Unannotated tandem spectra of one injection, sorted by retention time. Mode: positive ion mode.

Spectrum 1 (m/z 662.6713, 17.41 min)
mass/charge	218.127	236.048	336.130	337.158	354.140	449.236	450.230	549.260	550.257	551.202
norm. int.	17	4	92	18	12	35	8	100	22	4

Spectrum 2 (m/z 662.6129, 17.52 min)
mass/charge	218.154	236.051	336.133	337.147	354.156	449.238	450.199	549.254	550.228	551.333
norm. int.	11	4	100	14	10	31	4	98	20	4

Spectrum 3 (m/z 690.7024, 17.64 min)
mass/charge	232.086	336.115	350.172	351.150	463.228	563.265	564.293	577.258	578.249	688.335
norm. int.	14	39	98	14	29	100	20	46	14	17

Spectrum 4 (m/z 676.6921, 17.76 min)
mass/charge	218.069	336.131	337.133	350.157	354.170	449.243	463.234	549.268	563.254	564.250
norm. int.	10	98	17	51	8	14	33	59	100	25

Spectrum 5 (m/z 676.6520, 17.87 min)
mass/charge	336.127	337.161	350.120	354.132	449.281	463.228	549.239	550.249	563.248	564.243
norm. int.	85	15	39	15	13	24	43	12	100	32

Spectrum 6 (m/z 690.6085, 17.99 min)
mass/charge	336.127	350.157	351.149	463.253	549.446	563.266	564.270	577.315	578.311	688.320
norm. int.	51	100	19	20	23	92	23	52	14	64

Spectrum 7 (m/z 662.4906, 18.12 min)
mass/charge	218.080	236.114	336.129	337.138	354.124	449.203	450.198	549.250	550.230	551.244
norm. int.	14	7	96	13	10	30	5	100	18	11

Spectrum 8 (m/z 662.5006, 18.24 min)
mass/charge	218.093	336.156	337.136	354.174	449.199	450.198	549.250	550.267	551.290	607.347
norm. int.	8	88	12	9	28	6	100	22	11	9

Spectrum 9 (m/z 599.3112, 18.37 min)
mass/charge	467.191	493.201	504.741	511.156	528.880	537.163	555.223	556.179	582.099	597.151
norm. int.	24	21	23	20	39	27	100	19	29	36

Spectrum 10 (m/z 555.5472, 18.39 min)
mass/charge	422.748	504.429	511.230	512.210	512.995	524.997	526.041	529.148	536.676	539.038
norm. int.	8	6	19	7	8	53	18	7	7	100

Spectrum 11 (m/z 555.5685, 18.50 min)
mass/charge	362.853	493.272	493.680	510.708	511.178	525.011	526.005	530.471	532.864	538.966
norm. int.	15	16	15	17	22	44	18	15	15	100

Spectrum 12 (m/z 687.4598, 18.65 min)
mass/charge	537.314	555.214	581.258	599.236	640.354	641.222	643.288	668.391	669.321	670.241
norm. int.	8	8	11	9	15	7	22	100	37	11

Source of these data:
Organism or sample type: Fungi
Mass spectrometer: amaZon X
Preparation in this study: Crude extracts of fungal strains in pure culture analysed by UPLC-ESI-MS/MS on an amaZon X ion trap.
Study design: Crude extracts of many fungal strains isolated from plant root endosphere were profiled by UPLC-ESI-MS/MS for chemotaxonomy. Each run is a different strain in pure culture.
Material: crude extract of pure fungal culture
Setting: root endosphere isolate
Method: UPLC-ESI-MS/MS, amaZon X
Title: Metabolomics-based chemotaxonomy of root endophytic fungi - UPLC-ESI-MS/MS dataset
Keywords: Endophytes, Fungi
MassIVE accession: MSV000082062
